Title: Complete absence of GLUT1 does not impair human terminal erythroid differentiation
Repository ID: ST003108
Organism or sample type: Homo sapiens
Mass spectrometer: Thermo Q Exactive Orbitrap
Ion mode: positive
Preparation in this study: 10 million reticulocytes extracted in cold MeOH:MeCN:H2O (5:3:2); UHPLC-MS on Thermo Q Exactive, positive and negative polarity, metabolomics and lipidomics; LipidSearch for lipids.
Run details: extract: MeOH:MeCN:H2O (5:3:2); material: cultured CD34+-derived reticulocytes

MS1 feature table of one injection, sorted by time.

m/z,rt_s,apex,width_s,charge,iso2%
139.1116,97,3.1e4,59,-,-
90.0086,97,2.5e4,6,-,-
107.9508,97,2.2e4,45,-,-
70.9587,97,1.2e4,12,-,-
450.0178,97,1.1e4,15,-,-
224.1278,97,2.0e5,10,1,-
148.9769,97,7.8e4,49,-,-
187.0000,97,6.4e4,30,-,-
157.9738,97,2.2e4,47,-,-
168.9894,97,1.6e4,14,-,-
277.0315,97,1.1e4,29,-,-
759.2210,97,1.1e4,28,-,-
222.1122,98,2.6e5,30,-,-
428.0361,98,1.0e5,21,-,-
200.9721,98,8.2e4,55,-,-
163.9401,98,5.0e4,30,-,-
135.9453,98,4.8e4,47,-,-
117.9350,98,4.1e4,50,-,-
161.9695,98,3.8e4,47,-,-
145.9543,98,3.5e4,56,-,-
204.1229,98,2.3e4,3,-,-
88.1127,98,1.8e4,6,-,-
210.9326,98,1.3e4,13,-,-
152.0472,98,1.1e4,13,-,-
238.9272,98,1.1e4,3,-,-
215.9114,98,1.0e4,6,-,-
308.0907,98,1.6e5,9,1,-
158.1538,98,8.2e4,4,-,-
171.9928,98,4.2e4,52,-,-
89.9405,98,2.9e4,53,-,-
240.1225,98,2.5e4,10,-,-
126.9555,98,2.4e4,52,-,-
118.9676,98,2.1e4,49,-,-
742.1949,98,1.3e4,36,-,-
150.9789,98,1.2e4,3,-,-
177.9558,98,1.1e4,25,-,-
186.9561,99,2.1e5,47,-,-
176.9717,99,5.5e4,37,-,-
140.9616,99,2.9e4,15,-,-
182.1174,99,1.9e4,4,-,-
159.9618,99,1.8e4,45,-,-
86.5063,99,1.8e4,37,-,-
215.0160,99,1.6e4,6,-,-
110.0604,99,1.5e4,43,-,-
139.0501,99,1.4e4,9,-,-
286.0552,99,2.2e5,2,-,-
276.0709,99,1.9e5,2,-,-
258.0603,99,1.0e5,2,-,-
375.9955,99,9.1e4,2,-,-
194.0446,99,9.1e4,2,-,-
102.1282,99,7.8e4,6,-,-
197.5067,99,7.1e4,2,-,-
212.0550,99,6.6e4,2,-,-
209.0147,99,5.3e4,2,-,-
156.9659,99,5.3e4,49,-,-
366.0400,99,5.2e4,2,-,-
88.0049,99,5.0e4,63,-,-
360.0323,99,4.5e4,2,-,-
411.9721,99,4.0e4,2,-,-
238.1070,99,3.7e4,6,-,-
240.0498,99,3.5e4,2,-,-
236.9383,99,3.2e4,39,-,-
189.5205,99,2.7e4,1,-,-
150.0266,99,1.9e4,49,-,-
108.5179,99,1.7e4,38,-,-
139.0754,99,1.5e4,32,-,-
429.0399,99,1.3e4,17,-,-
131.9743,100,1.5e5,60,-,-
210.1122,100,1.3e5,3,-,-
69.0456,100,4.4e4,61,-,-
279.0905,100,4.0e4,2,-,-
234.0969,100,3.7e4,3,-,-
87.5063,100,2.2e4,5,-,-
219.1337,100,1.2e5,3,-,-
173.0782,100,5.8e4,1,-,-
246.1444,100,5.0e4,2,-,-
116.1436,100,3.7e4,2,-,-
249.1263,100,3.5e4,2,-,-
145.9296,100,2.9e4,47,-,-
205.0858,100,1.8e4,41,-,-
113.0964,100,1.8e4,42,-,-
222.0983,100,2.7e5,2,-,-
244.0802,100,2.0e5,2,-,-
192.1593,100,8.3e4,2,-,-
151.0964,100,7.8e4,3,-,-
206.1385,101,2.3e5,2,-,-
362.7583,101,2.0e5,2,-,-
263.9348,101,2.0e5,1,-,-
184.0967,101,2.0e5,2,-,-
768.5354,101,1.9e5,2,-,-
258.0735,101,1.8e5,2,-,-
85.0893,101,1.5e5,3,-,-
203.1389,101,1.5e5,2,-,-
158.0355,101,1.3e5,1,-,-
89.0604,101,1.1e5,3,-,-
428.2499,101,1.1e5,1,-,-
120.0810,101,1.1e5,3,-,-
93.6025,101,9.3e4,3,-,-
230.1399,101,8.0e4,2,-,-
212.1490,101,7.9e4,2,-,-
114.9718,101,7.3e4,57,-,-
233.0784,101,6.5e4,2,-,-
236.1278,101,5.2e4,2,-,-
228.1203,101,5.1e4,1,-,-
264.0815,101,5.1e4,2,-,-
310.0135,101,4.4e4,2,-,-
332.1811,101,4.3e4,2,-,-
133.9746,101,2.4e4,32,-,-
77.9995,101,2.8e5,12,-,-
116.0709,101,2.7e5,5,-,-
234.1774,101,2.4e5,2,-,-
129.1387,101,1.8e5,3,-,-
112.1124,101,1.6e5,5,-,-
250.8467,101,1.5e5,2,-,-
251.5188,101,1.2e5,2,-,-
196.0967,101,1.1e5,2,-,-
166.0862,101,1.0e5,3,-,-
189.1232,101,8.2e4,2,-,-
90.0089,101,7.8e4,4,-,-
445.1383,101,7.0e4,2,-,-
392.1480,101,5.7e4,2,-,-
114.9673,101,4.5e4,64,-,-
250.1434,101,4.0e4,2,-,-
71.0738,101,3.9e4,3,-,-
148.0603,101,3.8e4,2,-,-
122.0273,101,3.5e4,3,-,-
337.6787,102,2.7e5,1,-,-
133.0859,102,2.4e5,3,-,-
146.1651,102,1.6e5,3,-,-
292.1919,102,1.5e5,1,-,-
170.0811,102,1.0e5,2,-,-
171.1128,102,1.0e5,2,-,-
132.1020,102,9.6e4,4,-,-
201.1232,102,7.8e4,2,-,-
86.0971,102,7.2e4,3,-,-
201.1095,102,6.4e4,2,-,-
162.0760,102,6.0e4,5,-,-
171.1253,102,5.5e4,2,-,-
150.1277,102,4.7e4,3,-,-
199.9877,102,4.3e4,25,-,-
151.0352,102,3.1e4,50,-,-
228.2320,102,3.0e4,60,-,-
374.6882,102,2.8e5,1,2,-
284.2065,102,2.8e5,1,-,-
253.1281,102,2.4e5,1,-,-
146.0600,102,2.0e5,1,-,-
109.1016,102,1.8e5,2,-,-
84.0815,102,1.8e5,57,-,-
122.0967,102,1.2e5,2,-,-
176.0740,102,1.2e5,2,-,-
123.1170,102,1.1e5,4,-,-
177.1121,102,1.1e5,3,-,-
118.0655,102,9.8e4,2,-,-
200.0916,102,8.3e4,2,-,-
73.5326,102,8.2e4,5,-,-
157.0834,102,8.0e4,2,-,-
111.0445,102,6.4e4,4,-,-
143.0941,102,5.9e4,3,-,-
72.0816,102,4.7e4,3,-,-
116.9622,102,3.3e4,15,-,-
83.5366,102,2.5e4,52,-,-
229.1183,102,2.0e5,2,-,-
305.1568,102,1.9e5,2,-,-
281.1130,102,1.5e5,1,-,-
99.0142,102,9.8e4,41,-,-
100.0762,102,9.2e4,59,-,-
342.2386,102,8.6e4,1,-,-
364.1863,102,8.2e4,2,-,-
180.1020,102,5.3e4,2,-,-
347.1236,103,2.5e5,3,-,-
659.5931,103,2.0e5,1,-,-
295.1652,103,1.9e5,2,-,-
152.0706,103,1.9e5,2,-,-
265.1546,103,1.7e5,1,-,-
82.5378,103,1.6e5,51,-,-
261.0900,103,1.5e5,2,-,-
195.0764,103,1.4e5,2,-,-
328.2228,103,8.9e4,3,-,-
263.1385,103,7.0e4,2,-,-
110.5221,103,6.9e4,3,-,-
213.1596,103,6.7e4,2,-,-
151.0242,103,6.5e4,2,-,-
291.1925,103,4.7e4,2,-,-
202.1801,103,1.9e5,2,-,-
99.0810,103,1.7e5,2,-,-
209.1384,103,1.7e5,2,-,-
140.0706,103,1.1e5,3,-,-
80.0502,103,1.0e5,12,-,-
143.1067,103,8.7e4,2,-,-
168.0656,103,6.0e4,3,-,-
137.0597,103,4.3e4,4,-,-
225.1096,104,2.4e5,2,-,-
135.1016,104,2.2e5,1,-,-
491.2862,104,2.2e5,2,-,-
167.1067,104,1.8e5,2,-,-
210.0761,104,1.2e5,1,-,-
99.0142,104,1.1e5,3,-,-
144.0655,104,1.0e5,12,-,-
197.1285,104,7.6e4,3,-,-
253.1645,104,6.2e4,2,-,-
156.1020,104,5.8e4,2,-,-
564.3588,104,2.3e5,1,-,-
166.0499,104,2.2e5,3,-,-
138.0550,104,1.8e5,3,-,-
550.7917,104,4.8e4,2,-,-
158.1176,104,4.8e4,2,-,-
318.1958,104,1.3e5,1,-,-
351.2207,104,1.1e5,1,-,-
198.0761,104,1.0e5,3,-,-
688.4565,104,9.0e4,1,-,-
658.6116,104,8.8e4,1,-,-
658.5222,104,8.2e4,1,-,-
688.5471,104,8.2e4,2,-,-
721.4307,104,7.5e4,1,-,-
658.7423,104,7.1e4,1,-,-
584.3557,104,6.7e4,1,-,-
606.3685,104,6.7e4,1,-,-
631.2531,104,4.8e4,2,-,-
628.3831,104,4.5e4,2,-,-
631.2110,104,3.3e4,2,-,-
267.1800,104,2.8e4,2,-,-
243.1339,105,2.5e5,2,-,-
159.0836,105,2.0e5,4,-,-
379.2485,105,1.5e5,1,-,-
721.2399,105,1.4e5,1,-,-
436.2110,105,1.4e5,1,-,-
370.7353,105,1.3e5,1,2,-
392.7483,105,1.1e5,1,-,-
721.1440,105,7.4e4,3,-,-
658.5664,105,6.9e4,3,-,-
688.5920,105,6.1e4,2,-,-
684.3813,105,5.0e4,2,-,-
386.1359,105,2.7e4,2,-,-
260.1855,105,2.7e5,2,-,-
215.1253,105,2.6e5,2,-,-
193.1434,105,1.5e5,2,-,-
171.1379,105,1.5e5,2,-,-
434.1953,105,1.5e5,1,-,-
170.1175,105,1.3e5,1,-,-
183.1016,105,1.2e5,7,-,-
81.5213,105,1.0e5,12,-,-
757.2523,105,9.3e4,1,-,-
223.0938,105,4.9e4,3,-,-
189.1484,105,4.1e4,2,-,-
274.0919,105,3.4e4,2,-,-
143.0396,105,2.2e4,5,-,-
91.0396,106,1.2e5,2,-,-
118.0322,106,1.0e5,4,-,-
251.1251,106,9.0e4,2,-,-
129.0911,106,8.1e4,5,-,-
363.2375,106,6.1e4,3,-,-
760.5342,106,5.4e4,2,-,-
239.1753,106,3.4e4,2,-,-
185.0810,106,3.0e4,3,-,-
184.0968,106,2.6e4,2,-,-
211.0937,106,2.5e4,4,-,-
136.0617,106,2.0e4,5,-,-
377.7455,106,2.1e5,1,-,-
385.2192,106,9.9e4,3,1,-
171.0987,106,8.3e4,2,-,-
169.0858,106,7.3e4,6,-,-
149.1172,106,6.4e4,2,-,-
267.1199,106,4.3e4,5,-,-
125.0599,106,4.2e4,8,-,-
211.1439,106,3.5e4,3,-,-
123.1170,107,2.4e5,2,-,-
213.1416,107,1.9e5,3,-,-
111.1172,107,1.4e5,1,-,-
94.0457,107,1.3e5,11,-,-
314.1283,107,1.2e5,1,-,-
154.0862,107,1.0e5,3,-,-
245.1381,107,9.4e4,1,-,-
285.1305,107,9.0e4,1,-,-
227.1277,107,6.3e4,9,-,-
194.0811,107,5.9e4,3,-,-
378.1384,107,5.2e4,3,-,-
474.6753,107,4.9e4,4,-,-
157.0861,107,4.0e4,6,-,-
202.1256,107,3.6e4,3,-,-
209.0780,107,3.3e4,2,-,-
88.0763,107,2.9e4,6,-,-
470.1312,107,2.5e4,2,-,-
124.0759,107,1.8e5,2,-,-
90.5265,107,1.6e5,9,-,-
97.5149,107,1.3e5,20,-,-
287.2325,107,1.2e5,1,-,-
100.0116,107,5.3e4,64,-,-
246.0213,107,4.5e4,2,-,-
136.0757,107,4.4e4,8,-,-
255.1200,107,4.1e4,3,-,-
143.0702,107,2.1e4,2,-,-
127.0391,107,1.9e4,3,-,-
83.5366,107,1.8e4,3,-,-
212.0915,108,2.8e5,2,-,-
352.2478,108,1.5e5,2,-,-
98.0141,108,9.0e4,11,-,-
217.1545,108,7.3e4,2,-,-
257.1674,108,5.2e4,3,-,-
302.1020,108,3.5e4,3,-,-
283.1148,108,2.6e4,2,-,-
265.1042,108,2.2e4,3,-,-
126.0915,108,1.9e4,3,-,-
172.1331,108,2.6e5,2,-,-
194.1148,108,2.0e5,2,-,-
155.1065,108,1.5e5,3,-,-
449.2765,108,8.6e4,2,2,-
101.5092,108,5.8e4,13,-,-
469.1228,108,5.3e4,3,2,-
216.1593,108,5.1e4,4,-,-
116.1073,108,5.0e4,5,-,-
196.0603,108,4.9e4,2,-,-
185.1535,108,3.6e4,4,-,-
111.9847,108,3.1e4,12,-,-
119.0898,108,2.6e4,7,-,-
96.5153,108,2.5e4,5,-,-
167.0127,108,2.5e4,6,-,-
288.2165,108,2.8e5,1,-,-
110.5221,108,2.6e5,4,-,-
102.0343,108,1.3e5,7,-,-
127.0755,108,1.0e5,5,-,-
123.0806,108,1.0e5,11,-,-
268.1704,108,8.3e4,2,-,-
113.0601,108,7.8e4,10,-,-
155.0701,108,6.7e4,2,-,-
151.0754,108,3.7e4,7,-,-
119.0139,108,3.5e4,12,-,-
151.0352,108,3.3e4,7,-,-
209.1148,108,2.7e4,5,-,-
123.0441,109,6.7e4,1,-,-
245.1282,109,6.1e4,2,-,-
117.0912,109,5.8e4,3,-,-
110.5189,109,4.5e4,10,-,-
122.0602,109,3.2e4,5,-,-
101.0119,109,2.5e4,3,-,-
95.0444,109,2.2e4,7,-,-
136.0215,109,2.0e4,7,-,-
237.1093,109,2.0e4,3,-,-
163.1116,109,2.0e4,4,-,-
172.0787,109,2.1e5,1,-,-
81.0706,109,2.0e5,2,-,-
95.0861,109,1.2e5,6,-,-
111.9687,109,1.2e5,64,-,-
356.3630,109,1.2e5,2,-,-
441.2789,109,1.1e5,2,2,-
171.1016,109,1.1e5,4,-,-
112.9671,109,1.0e5,9,-,-
301.1178,109,8.7e4,5,-,-
271.1514,109,6.8e4,2,-,-
146.1650,109,6.5e4,2,-,-
155.9934,109,6.2e4,10,-,-
78.9997,109,5.8e4,9,-,-
253.1407,109,5.2e4,8,-,-
179.1065,109,3.9e4,9,-,-
295.1513,109,3.4e4,4,-,-
287.8882,109,3.2e4,4,-,-
91.0066,109,3.1e4,14,-,-
93.0705,109,3.1e4,10,-,-
142.1105,109,3.0e4,13,-,-
217.9564,109,3.0e4,6,-,-
161.9694,109,2.8e4,9,-,-
230.1396,109,2.8e4,11,-,-
239.1262,109,2.8e4,10,-,-
241.1432,109,2.7e4,4,-,-
82.0658,109,2.7e4,5,-,-
255.0582,109,2.5e4,3,-,-
135.9273,109,2.5e4,4,-,-
281.1357,109,2.3e4,7,-,-
217.1796,109,2.2e4,2,-,-
199.1330,109,2.2e4,4,-,-
286.0569,109,2.1e4,2,-,-
522.3547,110,1.4e5,8,1,-
269.1355,110,1.2e5,2,-,-
229.1434,110,9.4e4,2,-,-
222.0758,110,8.2e4,2,-,-
309.1667,110,7.6e4,3,-,-
441.2458,110,7.3e4,3,-,-
108.0232,110,5.8e4,10,-,-
135.1168,110,5.4e4,14,-,-
518.3210,110,5.2e4,7,-,-
92.5040,110,5.1e4,7,-,-
138.9800,110,4.1e4,9,-,-
165.9829,110,4.1e4,11,-,-
123.0405,110,4.0e4,10,-,-
125.9643,110,3.5e4,9,-,-
269.1741,110,3.2e4,11,-,-
118.9675,110,2.7e4,9,-,-
303.0578,110,2.5e4,4,-,-
91.0580,110,2.5e4,7,-,-
289.8888,110,2.0e4,3,-,-
156.0420,110,1.9e4,5,-,-
188.2007,110,2.5e5,2,-,-
153.0545,110,4.9e4,2,-,-
137.9874,110,4.2e4,10,-,-
333.1438,110,3.7e4,3,-,-
79.9974,110,2.5e4,6,-,-
70.9922,110,2.5e4,4,-,-
170.9608,110,2.3e4,10,-,-
157.9939,110,1.9e4,3,-,-
117.9597,110,2.3e5,9,-,-
73.0476,110,2.0e5,7,-,-
